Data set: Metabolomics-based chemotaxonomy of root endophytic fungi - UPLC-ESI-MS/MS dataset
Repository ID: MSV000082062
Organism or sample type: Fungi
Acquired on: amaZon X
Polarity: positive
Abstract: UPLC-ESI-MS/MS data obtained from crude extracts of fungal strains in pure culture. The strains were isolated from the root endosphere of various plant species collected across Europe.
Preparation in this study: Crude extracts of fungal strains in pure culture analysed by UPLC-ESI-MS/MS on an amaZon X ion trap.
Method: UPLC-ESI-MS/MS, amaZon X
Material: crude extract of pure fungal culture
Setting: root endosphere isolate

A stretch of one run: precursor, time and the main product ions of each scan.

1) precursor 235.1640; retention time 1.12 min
TOP (>50%): 159.076, 185.041, 189.132, 191.098, 203.030, 207.049
HIGH (15-50%): 120.967, 130.980, 139.028, 143.053, 150.999, 157.129, 161.101, 174.804, 175.092, 176.095, 179.150, 205.088, 215.957, 217.145
MID (4-15%): 109.119, 133.086, 154.834, 156.905, 162.053, 163.147, 165.085, 200.956

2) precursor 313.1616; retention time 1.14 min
TOP (>50%): 237.231, 297.142
HIGH (15-50%): 109.081, 135.098, 147.116, 150.097, 172.022, 177.022, 183.111, 199.143, 223.022, 226.076, 239.138, 250.053, 251.112, 252.991, 266.947, 268.078, 268.272, 276.272, 293.086, 295.335
MID (4-15%): 248.928, 255.147, 257.084, 266.190, 281.928, 293.971

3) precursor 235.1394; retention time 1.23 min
TOP (>50%): 147.072, 159.051, 185.048, 207.147
HIGH (15-50%): 130.975, 157.110, 175.099, 176.088, 189.054, 191.105, 193.108, 201.009, 203.020, 205.107
MID (4-15%): 111.116, 126.991, 133.030, 138.955, 144.030, 161.050, 164.909, 172.953, 177.122, 179.071, 187.867, 202.084, 216.031, 216.875

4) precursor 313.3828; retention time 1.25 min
TOP (>50%): 123.165, 125.161, 174.147, 210.897, 256.000, 257.309, 267.053, 268.012, 270.959, 277.143, 286.021, 294.029, 296.280, 297.116
HIGH (15-50%): 112.021, 175.084, 191.078, 219.180, 227.044, 242.147, 251.053, 254.967, 273.834, 285.303, 292.084, 294.277, 294.834, 295.924

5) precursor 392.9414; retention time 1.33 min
TOP (>50%): 149.006, 268.171
HIGH (15-50%): 167.072, 199.090, 251.163, 266.089, 267.166, 269.078, 279.056, 309.091, 331.959, 335.159, 376.188, 377.253
MID (4-15%): 158.992, 239.101, 277.981, 278.748, 281.111, 318.081, 328.891, 369.678, 370.174, 372.850, 373.405, 374.042, 375.125, 378.241

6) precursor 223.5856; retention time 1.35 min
TOP (>50%): 180.993, 205.000
HIGH (15-50%): 178.159, 179.943
MID (4-15%): 119.053, 125.034, 137.022, 147.116, 149.116, 159.865, 180.133, 190.929, 194.022, 198.959, 200.877, 204.070, 207.053, 221.920
LOW (<4%): 166.178

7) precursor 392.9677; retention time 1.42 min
TOP (>50%): 148.998, 167.038, 268.103, 279.022
HIGH (15-50%): 156.980, 192.917, 199.030, 211.072, 221.019, 236.971, 245.021, 257.209, 260.762, 261.117, 267.160, 269.139, 273.867, 281.103, 307.162, 309.258, 335.265, 343.991, 374.085, 374.963, 375.324, 376.319, 377.081, 390.963

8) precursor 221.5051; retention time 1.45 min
TOP (>50%): 149.991, 165.045, 183.022, 202.984, 205.081, 218.996
HIGH (15-50%): 122.053, 123.115, 125.147, 144.897, 157.022, 160.960, 163.807, 175.054, 193.835, 197.897, 203.958
MID (4-15%): 202.080
LOW (<4%): 101.136, 205.760

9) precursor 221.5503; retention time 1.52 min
TOP (>50%): 165.053, 184.991, 189.778, 219.003
HIGH (15-50%): 137.116, 147.083, 188.021, 197.959, 203.147, 203.865
MID (4-15%): 124.986, 128.017, 201.955, 204.927
LOW (<4%): 179.012

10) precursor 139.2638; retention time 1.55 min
TOP (>50%): 119.003

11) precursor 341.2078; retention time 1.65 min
TOP (>50%): 283.059, 322.062, 322.975
HIGH (15-50%): 121.084, 123.071, 154.057, 175.084, 179.159, 199.116, 201.962, 232.116, 237.085, 241.116, 242.054, 244.147, 244.991, 247.101, 265.226, 282.272, 309.116, 310.085, 313.240, 321.233, 322.346, 323.957, 325.102, 332.084
MID (4-15%): 337.273

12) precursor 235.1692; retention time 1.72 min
TOP (>50%): 159.102, 189.141, 191.045
HIGH (15-50%): 131.074, 147.117, 151.044, 157.093, 161.024, 162.928, 175.128, 175.958, 176.127, 185.077, 193.151, 203.105, 205.147, 207.152, 217.085
MID (4-15%): 137.064, 142.065, 145.116, 155.019, 157.897, 165.107, 179.087, 204.178, 211.866, 222.146

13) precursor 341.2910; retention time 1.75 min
TOP (>50%): 109.130, 247.197, 265.204, 282.182, 295.334, 322.159, 323.139
HIGH (15-50%): 123.114, 139.116, 209.834, 226.127, 227.115, 232.053, 246.241, 285.303, 294.001, 297.030, 297.185, 305.065, 306.170, 318.334, 319.241, 321.041, 322.962, 324.304, 325.178, 328.022, 339.022

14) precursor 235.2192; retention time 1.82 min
TOP (>50%): 157.104, 159.095, 175.121, 189.092, 191.043, 202.991
HIGH (15-50%): 139.076, 147.087, 151.106, 161.059, 165.019, 176.027, 179.108, 185.051, 187.018, 188.084, 191.210, 193.054, 203.122, 205.053, 207.212, 217.079
MID (4-15%): 131.111, 150.178, 173.022, 190.028, 210.803, 215.138

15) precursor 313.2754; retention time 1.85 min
TOP (>50%): 243.053, 253.224, 257.179, 260.835, 269.112, 294.132, 295.128, 296.153
HIGH (15-50%): 109.092, 115.022, 133.053, 155.928, 165.834, 172.114, 176.980, 179.116, 195.021, 231.053, 238.210, 239.210, 258.116, 267.132, 278.220, 280.116, 293.117, 293.339, 297.121, 298.677

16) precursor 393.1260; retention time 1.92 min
TOP (>50%): 268.113, 269.155, 279.018, 375.201
HIGH (15-50%): 148.971, 157.006, 182.091, 192.986, 251.141, 253.076, 259.938, 267.014, 293.897, 323.251, 347.961, 352.199, 369.099, 373.071, 374.107
MID (4-15%): 229.034, 249.203, 262.022, 321.961, 356.209, 360.203, 376.136, 376.948, 383.341

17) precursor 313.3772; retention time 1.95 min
TOP (>50%): 122.998, 185.084, 214.959, 227.959, 255.990, 267.235, 295.057, 295.238, 296.272
HIGH (15-50%): 109.147, 137.130, 139.052, 162.991, 172.164, 203.928, 217.209, 227.147, 242.241, 253.117, 257.216, 276.075, 276.218, 277.122, 277.991, 282.928, 286.112, 294.210, 297.059

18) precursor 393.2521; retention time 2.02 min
TOP (>50%): 268.065, 376.283
HIGH (15-50%): 199.093, 211.167, 230.022, 244.084, 251.127, 265.103, 267.050, 268.960, 269.266, 273.897, 322.915, 331.897, 335.309, 353.148, 373.289, 375.122, 384.150, 391.366
MID (4-15%): 227.123, 235.046, 279.084, 307.030, 333.984, 335.092, 374.265, 377.345

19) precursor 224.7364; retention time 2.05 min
TOP (>50%): 181.043
HIGH (15-50%): 205.019
MID (4-15%): 145.033, 161.866, 163.084, 179.056, 191.147, 195.022, 200.897, 205.838, 208.163
LOW (<4%): 161.115, 178.115, 201.243, 206.122, 222.960

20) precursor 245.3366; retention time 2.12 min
TOP (>50%): 173.094, 201.139, 215.061, 217.088, 225.240, 227.001
HIGH (15-50%): 129.991, 142.991, 147.053, 161.022, 175.147, 183.119, 186.149, 196.897, 199.928, 209.053, 226.074, 228.927
MID (4-15%): 174.020, 193.959, 195.053, 198.146, 200.195, 243.772

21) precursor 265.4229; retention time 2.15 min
TOP (>50%): 114.098, 206.112, 247.113
HIGH (15-50%): 113.130, 131.086, 205.139, 217.115, 223.146, 228.972, 229.165, 245.931
MID (4-15%): 135.156, 150.116, 165.991, 168.087, 176.998, 177.148, 193.084, 203.084, 207.167, 220.022, 222.930, 234.022, 236.065, 236.214, 237.085, 246.838, 247.266

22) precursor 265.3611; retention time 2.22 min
TOP (>50%): 206.082
HIGH (15-50%): 114.083, 131.083, 205.012, 223.118, 229.125, 245.163
MID (4-15%): 100.959, 133.117, 163.193, 168.082, 182.022, 207.087, 217.201, 217.899, 230.045, 236.022, 245.898, 247.009, 247.230, 248.048, 249.026
LOW (<4%): 126.992, 135.084, 135.990, 161.085, 200.012, 219.055

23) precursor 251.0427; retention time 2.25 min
TOP (>50%): 203.053, 209.067, 219.079, 222.980, 231.062, 231.978, 233.125
HIGH (15-50%): 131.022, 134.990, 139.013, 152.925, 162.209, 167.042, 175.990, 177.041, 181.084, 201.099, 205.014, 206.017, 207.183, 220.962, 225.803, 227.212, 229.023
MID (4-15%): 151.084, 171.865, 179.022, 206.959

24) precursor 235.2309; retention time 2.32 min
TOP (>50%): 159.125, 175.148, 189.081, 191.180
HIGH (15-50%): 131.068, 133.134, 147.056, 149.003, 151.133, 157.142, 161.090, 176.152, 185.034, 203.051, 207.028, 217.160
MID (4-15%): 105.055, 115.053, 135.065, 137.079, 147.184, 165.866, 174.000, 179.141, 188.019, 193.124, 215.059, 220.043

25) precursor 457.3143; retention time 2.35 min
TOP (>50%): 425.135
HIGH (15-50%): 263.038, 401.117, 439.423
MID (4-15%): 147.082, 215.991, 273.991, 281.088, 294.090, 322.093, 322.930, 333.334, 334.056, 338.138, 366.710, 367.959, 387.147, 394.240, 396.053, 410.980, 423.272, 426.050, 427.147, 429.742, 431.740, 438.897, 440.209, 441.293

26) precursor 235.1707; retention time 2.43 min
TOP (>50%): 147.113, 159.094, 175.096, 176.109, 185.036, 189.106, 191.067, 193.099
HIGH (15-50%): 114.954, 135.094, 139.012, 151.045, 157.037, 160.999, 173.933, 203.172, 212.803, 215.073, 215.772, 217.132, 219.085
MID (4-15%): 119.047, 131.022, 137.134, 149.125, 189.898, 202.911, 207.070

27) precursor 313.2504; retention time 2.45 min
TOP (>50%): 172.160, 257.076, 295.208
HIGH (15-50%): 105.115, 168.991, 177.178, 191.079, 223.071, 231.103, 234.022, 237.126, 242.928, 249.211, 253.060, 253.865, 256.036, 267.183, 271.147, 277.163, 293.744, 294.013, 294.960, 296.121, 297.094, 298.020, 311.053
MID (4-15%): 235.022, 269.803

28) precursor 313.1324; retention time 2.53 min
TOP (>50%): 295.111
HIGH (15-50%): 110.022, 123.109, 137.090, 178.077, 191.218, 196.119, 199.022, 210.991, 212.181, 231.177, 237.060, 238.116, 239.834, 249.959, 253.084, 268.121, 271.972, 276.084, 277.145, 279.117, 282.022, 290.991, 293.090, 293.957, 302.712
MID (4-15%): 149.039, 228.031

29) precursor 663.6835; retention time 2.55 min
TOP (>50%): 551.310, 607.305
HIGH (15-50%): 495.231, 552.178, 600.862
MID (4-15%): 334.053, 439.898, 463.803, 496.228, 496.410, 549.279, 552.897, 553.304, 569.803, 572.087, 599.270, 608.244, 608.459, 616.770, 625.088, 625.887, 627.727, 646.631
LOW (<4%): 354.366, 599.900, 600.553, 602.149, 645.652

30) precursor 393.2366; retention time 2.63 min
TOP (>50%): 167.154, 225.141, 249.019, 267.139, 268.135, 269.155, 335.258
HIGH (15-50%): 127.902, 148.990, 172.990, 185.170, 213.187, 249.185, 260.836, 281.198, 295.136, 309.196, 310.111, 322.108, 332.014, 339.241, 343.147, 350.772, 362.304, 372.428, 375.177, 376.111, 381.235
